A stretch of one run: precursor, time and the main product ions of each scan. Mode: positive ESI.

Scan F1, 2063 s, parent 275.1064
#ProductMz, INTENSITY
56.9121, 18
95.0661, 17
104.9461, 100
120.9900, 9
123.0410, 40
135.0990, 11
137.0560, 10
147.0620, 8
148.9890, 13
175.1830, 14
197.0740, 39
217.1240, 9
229.1800, 13
257.2820, 24

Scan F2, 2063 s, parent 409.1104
#ProductMz, INTENSITY
56.9300, 12
68.9990, 5
71.0410, 10
83.0870, 6
95.1050, 8
96.9921, 5
101.0630, 6
123.0871, 9
228.9890, 100
270.8990, 47
271.2220, 27
349.0560, 10
353.0871, 6
394.3511, 4

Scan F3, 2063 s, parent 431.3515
#ProductMz, INTENSITY
70.9930, 16
73.0140, 33
90.9370, 23
123.0410, 12
150.9730, 42
165.0820, 32
166.0870, 17
166.9651, 100
217.0810, 22
221.1771, 16
235.0921, 14
361.0201, 78
385.1851, 14
413.2231, 22

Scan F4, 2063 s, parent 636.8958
#ProductMz, INTENSITY
250.2640, 21
251.2130, 12
264.2231, 100
265.3200, 79
283.2040, 14
385.6670, 10
400.8320, 9
401.8711, 15
429.5260, 9
471.7371, 12
486.8120, 11
556.0041, 11
602.5580, 15
619.6940, 31

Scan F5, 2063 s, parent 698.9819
#ProductMz, INTENSITY
148.9821, 52
167.1030, 26
221.0621, 95
222.0421, 44
225.0201, 69
225.9450, 45
239.0060, 100
240.1340, 42
295.0880, 49
296.3410, 49
298.9810, 65
368.9890, 32
370.0400, 46
635.0300, 52

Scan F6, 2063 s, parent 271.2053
#ProductMz, INTENSITY
57.0020, 23
83.0380, 20
88.0461, 29
95.0760, 19
99.1090, 19
109.1050, 38
121.0050, 23
130.0910, 17
141.9810, 52
147.0840, 28
197.1260, 42
211.2310, 17
228.9830, 100
253.1370, 29

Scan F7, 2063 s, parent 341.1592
#ProductMz, INTENSITY
54.9040, 17
56.9811, 22
69.0800, 4
71.0350, 11
73.0331, 74
80.9781, 5
85.0600, 6
87.9581, 6
91.0770, 71
95.1101, 6
99.0760, 100
123.1240, 6
285.3160, 7
325.0720, 30

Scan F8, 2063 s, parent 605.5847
#ProductMz, INTENSITY
71.0520, 6
81.0510, 8
83.0661, 5
85.0411, 7
95.0520, 7
97.0810, 5
109.0781, 7
225.2301, 5
264.2650, 24
265.3040, 18
272.2810, 8
299.3091, 77
346.3620, 100
570.6301, 78

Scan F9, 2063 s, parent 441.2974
#ProductMz, INTENSITY
95.0830, 8
97.0531, 4
99.0281, 100
135.0480, 6
152.9920, 5
158.9800, 14
181.0190, 10
203.0411, 5
247.2440, 5
315.1291, 6
341.3181, 5
352.1080, 44
381.2930, 17
385.1821, 9

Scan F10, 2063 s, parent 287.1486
#ProductMz, INTENSITY
54.9850, 22
69.0551, 63
80.9610, 28
95.1090, 20
97.0670, 46
99.0971, 100
106.9570, 24
109.1070, 32
123.1440, 29
133.1630, 29
162.8390, 23
213.1180, 37
241.0181, 21
269.0551, 72

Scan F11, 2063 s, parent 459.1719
#ProductMz, INTENSITY
149.0551, 54
150.0460, 39
158.9751, 83
166.9120, 44
167.9960, 35
221.0610, 53
222.0860, 43
225.0500, 61
226.0380, 54
239.0050, 43
240.0680, 65
298.9960, 55
300.0471, 85
383.3530, 100

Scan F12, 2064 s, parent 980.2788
#ProductMz, INTENSITY
149.0370, 24
221.0801, 17
224.8520, 18
225.1580, 13
239.0391, 27
299.0700, 100
340.9901, 14
355.0430, 21
358.9010, 22
415.0120, 29
429.1421, 31
600.2460, 17
672.4661, 17
721.7650, 12

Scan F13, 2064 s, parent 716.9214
#ProductMz, INTENSITY
384.8600, 62
385.6520, 38
400.6820, 52
426.7970, 39
427.7870, 100
469.8231, 73
484.8810, 62
511.9700, 97
515.8190, 64
522.8020, 34
544.0420, 48
564.8671, 44
579.9160, 80
607.0170, 89

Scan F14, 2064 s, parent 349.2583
#ProductMz, INTENSITY
56.9490, 36
71.0500, 7
83.0010, 8
94.9721, 9
100.0770, 8
119.0660, 6
122.9980, 10
147.0700, 63
149.0650, 19
187.0951, 5
213.2030, 10
228.9621, 22
289.2420, 5
349.2570, 100

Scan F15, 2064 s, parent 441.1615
#ProductMz, INTENSITY
58.9530, 14
99.1070, 100
100.0400, 32
101.9751, 34
158.9590, 21
202.0920, 17
351.6711, 9
353.1300, 26
355.7920, 9
358.0380, 14
371.9181, 40
382.3320, 21
399.3820, 11
400.0941, 17

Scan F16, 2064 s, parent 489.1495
#ProductMz, INTENSITY
105.0800, 100
119.1041, 19
119.9011, 19
123.1410, 85
149.0720, 31
327.9531, 14
377.0540, 44
400.9740, 31
411.0270, 76
418.7550, 30
419.1251, 34
432.8061, 24
471.2870, 21
472.1940, 24

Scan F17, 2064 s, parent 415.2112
#ProductMz, INTENSITY
71.0741, 4
73.0200, 6
74.0070, 5
91.0651, 6
98.9720, 4
111.1520, 7
119.1111, 100
120.1520, 69
129.0110, 4
133.0470, 4
134.9940, 5
202.1600, 5
345.0280, 4
345.9780, 13

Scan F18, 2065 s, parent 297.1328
#ProductMz, INTENSITY
54.9701, 15
56.9751, 22
69.0350, 17
71.0451, 12
73.0751, 30
81.0260, 14
91.0650, 17
109.1151, 11
224.9101, 32
226.0420, 15
227.0020, 100
229.0640, 18
281.0270, 17
282.8920, 15

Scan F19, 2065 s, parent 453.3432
#ProductMz, INTENSITY
69.0020, 2
70.9591, 4
94.9800, 4
147.0211, 2
149.0460, 3
209.0761, 3
210.0251, 4
226.1340, 4
227.1750, 3
336.2420, 8
417.4080, 2
435.1040, 12
435.4491, 15
453.3380, 100

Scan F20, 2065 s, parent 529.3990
#ProductMz, INTENSITY
57.0201, 4
86.0731, 12
102.0380, 7
104.1031, 59
105.1450, 26
184.1020, 100
184.9371, 33
284.7930, 4
369.3151, 19
424.0470, 5
453.4800, 4
495.2960, 5
512.3010, 15
513.0200, 4

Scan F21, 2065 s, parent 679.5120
#ProductMz, INTENSITY
83.1010, 11
184.0821, 51
185.9161, 11
209.0661, 24
336.1930, 15
401.1070, 11
423.4221, 12
452.5060, 19
491.3221, 13
511.1200, 26
511.5170, 21
562.3810, 12
600.0901, 18
661.5590, 100

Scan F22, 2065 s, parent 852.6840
#ProductMz, INTENSITY
85.9920, 6
184.0401, 100
184.9681, 7
669.6620, 6
793.6960, 10

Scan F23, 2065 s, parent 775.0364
#ProductMz, INTENSITY
184.1030, 13
224.9810, 5
314.3521, 56
315.3680, 100
383.8560, 6
425.9150, 11
467.8930, 11
482.8550, 7
509.9330, 20
513.6970, 9
541.9500, 11
578.1490, 5
604.9750, 11
714.9850, 10

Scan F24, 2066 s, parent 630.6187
#ProductMz, INTENSITY
252.2600, 11
264.2380, 100
280.3391, 11
282.3100, 16
440.8470, 3
600.6670, 5
612.6900, 14

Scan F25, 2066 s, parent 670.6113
#ProductMz, INTENSITY
133.0570, 18
325.8040, 31
340.3550, 78
341.3671, 100
342.0870, 29
342.4180, 62
360.2140, 17
380.7101, 22
422.7930, 24
427.1160, 19
464.7791, 18
479.8130, 21
506.9731, 29
548.9230, 35

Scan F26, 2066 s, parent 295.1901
#ProductMz, INTENSITY
56.9981, 9
58.8900, 3
72.9261, 22
73.9660, 10
87.0960, 6
91.0001, 25
91.9990, 10
225.1070, 49
226.0300, 100
227.0450, 10
228.0060, 15

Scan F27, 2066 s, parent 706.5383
#ProductMz, INTENSITY
86.0511, 5
184.0510, 100
184.9770, 12
186.0620, 4
706.5311, 15

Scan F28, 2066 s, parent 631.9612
#ProductMz, INTENSITY
262.1801, 100
263.1221, 36
264.2270, 98
265.2590, 68
282.2050, 23
381.7840, 37
396.7931, 25
423.8320, 28
424.8611, 28
465.9810, 39
480.8720, 38
522.5991, 24
523.0200, 40
550.0600, 100

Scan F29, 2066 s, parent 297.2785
#ProductMz, INTENSITY
54.9300, 35
56.9610, 22
68.9840, 13
73.0191, 23
81.0500, 16
90.9540, 20
95.0020, 15
96.9740, 17
225.0650, 37
226.0011, 18
227.0560, 100
229.0611, 17
281.1700, 11
283.0010, 15

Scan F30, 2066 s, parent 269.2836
#ProductMz, INTENSITY
54.9180, 30
57.0210, 5
81.0190, 4
99.0191, 100

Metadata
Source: Homo sapiens
Instrument: Orbitrap Eclipse
Sample: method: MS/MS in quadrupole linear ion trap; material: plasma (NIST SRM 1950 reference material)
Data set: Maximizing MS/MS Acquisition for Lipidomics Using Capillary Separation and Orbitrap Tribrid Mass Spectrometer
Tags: lipidomics, nanoLC, tribrid instrument
